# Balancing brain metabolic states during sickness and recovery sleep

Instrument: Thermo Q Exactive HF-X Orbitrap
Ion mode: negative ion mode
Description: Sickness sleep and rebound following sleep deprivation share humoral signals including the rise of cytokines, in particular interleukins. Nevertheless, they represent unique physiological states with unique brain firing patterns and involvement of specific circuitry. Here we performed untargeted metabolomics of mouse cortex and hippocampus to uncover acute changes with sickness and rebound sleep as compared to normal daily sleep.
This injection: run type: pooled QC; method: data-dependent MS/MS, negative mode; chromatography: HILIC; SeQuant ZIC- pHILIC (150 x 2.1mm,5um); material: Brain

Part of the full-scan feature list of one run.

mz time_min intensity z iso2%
112.985 2.82 1.7e6 - -
109.041 2.83 5.5e6 - -
132.057 2.83 4.4e6 1 23
145.052 2.83 3.6e6 - -
120.057 2.83 3.6e6 - -
133.052 2.83 2.9e6 - -
131.036 2.83 2.5e6 - -
105.046 2.83 2.4e6 1 -
130.041 2.83 2.3e6 - -
121.052 2.83 2.3e6 - -
186.078 2.83 2.1e6 - -
147.068 2.83 2.0e6 - -
87.009 2.83 1.9e6 - -
171.068 2.83 1.8e6 - -
118.041 2.83 1.8e6 - -
148.052 2.83 1.8e6 - -
159.068 2.83 1.6e6 - -
157.052 2.83 1.6e6 - -
134.036 2.83 1.4e6 - -
172.063 2.83 1.3e6 - -
124.051 2.83 1.3e6 - -
150.067 2.83 1.3e6 - -
198.079 2.83 1.1e6 - -
213.089 2.83 1.0e6 - -
122.036 2.83 1.0e6 - -
177.078 2.83 9.4e5 - -
146.072 2.83 9.3e5 - -
162.067 2.83 8.9e5 - -
173.083 2.83 8.8e5 - -
96.057 2.83 8.2e5 - -
200.094 2.83 8.2e5 - -
161.083 2.83 8.1e5 - -
189.078 2.83 8.0e5 - -
144.057 2.83 7.9e5 - -
175.062 2.83 7.7e5 - -
162.078 2.83 7.4e5 - -
135.068 2.83 7.3e5 - -
225.089 2.83 6.8e5 - -
108.057 2.83 6.5e5 - -
174.078 2.83 6.4e5 - -
185.083 2.83 5.7e5 - -
184.063 2.83 5.4e5 - -
156.057 2.83 5.3e5 - -
212.094 2.83 5.2e5 - -
90.010 2.83 5.2e5 - -
117.297 2.83 5.1e5 - -
210.079 2.83 4.9e5 - -
149.047 2.83 4.8e5 - -
227.105 2.83 4.6e5 - -
91.022 2.85 5.9e6 - -
130.944 2.85 4.3e6 - -
73.029 2.85 2.3e6 - -
99.926 2.85 1.2e6 - -
241.072 2.85 8.2e5 2 -
157.123 2.86 3.9e6 - -
133.992 2.86 3.9e6 1 6
248.080 2.86 2.1e6 2 -
137.940 2.86 1.7e6 - -
265.148 2.86 1.3e6 1 -
99.020 2.86 8.4e5 - -
325.184 2.86 7.9e5 - -
108.020 2.86 5.8e5 - -
297.153 2.86 5.1e5 - -
480.309 2.86 4.9e5 1 -
190.054 2.88 9.7e5 - -
112.986 2.89 1.8e6 - -
136.991 2.89 5.2e5 - -
116.561 2.89 5.0e5 - -
114.936 2.90 3.9e6 - -
93.034 2.90 3.6e6 - -
208.065 2.90 1.9e6 - -
116.931 2.90 1.4e6 - -
311.169 2.90 8.0e5 1 -
105.970 2.90 5.5e5 - -
82.041 2.92 5.5e6 - -
82.954 2.92 5.2e6 - -
91.030 2.92 4.8e6 - -
135.945 2.92 4.5e6 1 -
130.944 2.92 3.0e6 - -
133.052 2.92 2.7e6 - -
87.008 2.92 2.6e6 - -
163.062 2.92 2.4e6 - -
136.051 2.92 1.9e6 - -
111.056 2.92 1.6e6 - -
81.046 2.92 1.4e6 - -
138.067 2.92 1.3e6 - -
68.014 2.92 1.2e6 - -
104.025 2.92 9.1e5 - -
123.067 2.92 7.3e5 - -
107.038 2.92 7.1e5 - -
106.032 2.92 5.8e5 - -
452.278 2.93 9.7e5 - -
582.342 2.93 8.7e5 - -
308.163 2.93 7.7e5 - -
437.267 2.93 7.3e5 - -
584.358 2.93 7.3e5 1 -
241.996 2.93 5.9e5 - -
239.140 2.93 5.4e5 - -
213.041 2.93 4.8e5 - -
176.039 2.94 5.3e6 - -
143.035 2.94 3.7e6 - -
409.236 2.94 3.6e6 1 -
194.049 2.94 3.2e6 - -
110.958 2.94 2.6e6 - -
192.070 2.94 2.5e6 - -
435.252 2.94 1.7e6 1 -
160.044 2.94 1.1e6 - -
359.030 2.94 1.0e6 - -
226.108 2.94 9.4e5 - -
273.053 2.94 9.3e5 - -
469.101 2.94 9.1e5 - -
261.134 2.94 8.8e5 - -
494.325 2.94 8.2e5 - -
329.020 2.94 6.6e5 - -
78.959 2.94 5.5e5 - -
273.091 2.94 5.3e5 - -
293.150 2.94 4.8e5 - -
115.040 2.96 5.5e6 - -
556.326 2.96 4.7e6 1 -
111.009 2.96 3.3e6 - -
187.109 2.96 3.1e6 - -
242.983 2.96 2.9e6 - -
137.035 2.96 2.8e6 - -
87.002 2.96 2.7e6 - -
133.050 2.96 2.5e6 - -
217.119 2.96 2.5e6 - -
212.002 2.96 2.5e6 - -
129.056 2.96 2.5e6 - -
321.155 2.96 2.3e6 - -
275.088 2.96 2.3e6 - -
256.971 2.96 2.0e6 - -
89.013 2.96 1.8e6 - -
208.074 2.96 1.8e6 - -
133.087 2.96 1.7e6 - -
180.034 2.96 1.7e6 - -
131.071 2.96 1.6e6 - -
99.009 2.96 1.4e6 - -
385.127 2.96 1.4e6 - -
111.020 2.96 1.3e6 - -
145.050 2.96 1.2e6 - -
209.002 2.96 1.1e6 - -
156.067 2.96 1.1e6 - -
227.202 2.96 1.1e6 - -
247.119 2.96 1.0e6 - -
213.012 2.96 1.0e6 - -
191.082 2.96 1.0e6 - -
170.082 2.96 9.9e5 - -
204.066 2.96 9.8e5 - -
364.062 2.96 9.5e5 - -
86.025 2.96 8.5e5 - -
258.146 2.96 8.5e5 - -
172.098 2.96 8.4e5 - -
159.103 2.96 7.5e5 - -
227.140 2.96 7.3e5 - -
158.046 2.96 7.3e5 - -
131.035 2.96 6.8e5 - -
233.103 2.96 6.7e5 - -
159.066 2.96 6.7e5 - -
307.140 2.96 6.3e5 - -
464.278 2.96 6.2e5 - -
165.056 2.96 6.1e5 - -
99.045 2.96 6.0e5 - -
171.066 2.96 5.6e5 - -
188.056 2.96 5.4e5 - -
187.098 2.96 5.2e5 - -
215.092 2.96 5.2e5 - -
214.072 2.96 5.1e5 - -
185.082 2.96 5.0e5 - -
144.066 2.96 4.9e5 - -
199.025 2.96 4.7e5 - -
152.535 2.97 2.2e6 - -
130.051 2.97 2.0e6 - -
176.076 2.97 1.8e6 - -
236.005 2.97 1.7e6 - -
311.654 2.97 1.4e6 2 -
134.047 2.97 1.3e6 - -
151.051 2.97 1.2e6 - -
143.071 2.97 1.2e6 - -
132.012 2.97 1.0e6 - -
770.925 2.97 8.8e5 2 -
160.061 2.97 8.4e5 - -
102.056 2.97 8.2e5 - -
241.083 2.97 7.3e5 - -
227.587 2.97 6.8e5 - -
268.138 2.97 5.8e5 - -
244.130 2.97 4.9e5 - -
191.020 2.98 1.1e6 - -
166.018 2.98 1.0e6 - -
306.076 2.98 6.6e5 - -
432.181 2.98 6.4e5 - -
171.139 3.00 1.7e6 - -
159.894 3.00 5.7e5 - -
917.480 3.00 5.3e5 2 -
378.241 3.01 1.6e6 1 -
194.906 3.01 1.3e6 - -
156.895 3.01 5.1e5 - -
115.076 3.02 5.3e6 - -
157.123 3.02 4.8e6 - -
143.108 3.02 3.7e6 - -
160.893 3.02 5.5e5 - -
